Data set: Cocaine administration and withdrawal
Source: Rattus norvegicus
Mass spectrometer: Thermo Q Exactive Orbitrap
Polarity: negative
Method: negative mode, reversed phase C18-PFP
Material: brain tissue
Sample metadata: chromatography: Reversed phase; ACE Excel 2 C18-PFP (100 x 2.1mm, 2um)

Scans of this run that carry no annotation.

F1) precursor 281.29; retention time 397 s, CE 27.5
Ion m/z|rel. int.
205.20|21
219.13|28
222.81|23
225.28|20
237.24|100
258.86|75
259.86|39
262.92|59
264.06|34
267.20|23
271.83|50
272.44|50
281.00|16
281.60|16

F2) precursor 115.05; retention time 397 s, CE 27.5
Ion m/z|rel. int.
70.91|1
87.04|1
96.95|1
115.05|100

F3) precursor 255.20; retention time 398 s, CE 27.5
Ion m/z|rel. int.
192.72|6
211.08|16
212.07|6
233.97|4
236.14|38
236.89|100
237.82|6
246.25|4
246.86|11
255.24|39

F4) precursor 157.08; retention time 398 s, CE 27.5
Ion m/z|rel. int.
85.11|1
86.94|1
94.86|1
98.90|2
111.10|1
112.02|2
112.95|11
113.98|1
137.68|2
138.96|5
139.99|1
157.03|100

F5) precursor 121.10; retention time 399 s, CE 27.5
Ion m/z|rel. int.
77.02|3
100.98|1
120.91|100

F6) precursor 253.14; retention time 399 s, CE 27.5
Ion m/z|rel. int.
192.14|5
208.94|11
221.01|8
225.10|5
233.27|5
234.24|57
235.00|100
236.04|22
243.37|7
244.04|13
252.86|27

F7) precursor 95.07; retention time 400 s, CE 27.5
Ion m/z|rel. int.
93.97|5
94.88|100

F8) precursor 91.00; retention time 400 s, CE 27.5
Ion m/z|rel. int.
58.83|5
70.92|7
88.95|3
90.88|100

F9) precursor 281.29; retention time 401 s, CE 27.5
Ion m/z|rel. int.
195.05|23
233.91|13
236.98|53
253.12|22
254.72|10
258.31|11
262.82|100
264.86|27
266.12|19
267.17|7
271.00|19
272.42|52
273.08|15
281.18|32

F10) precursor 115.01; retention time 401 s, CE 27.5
Ion m/z|rel. int.
70.89|2
96.95|1
114.93|100

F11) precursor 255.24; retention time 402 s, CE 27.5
Ion m/z|rel. int.
191.84|5
209.60|7
210.91|8
227.88|5
235.96|29
236.87|100
245.86|31
255.13|34

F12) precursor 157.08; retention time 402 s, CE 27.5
Ion m/z|rel. int.
99.38|1
101.05|2
111.03|1
112.44|2
113.07|8
114.05|1
135.92|1
137.86|1
138.93|7
157.11|100
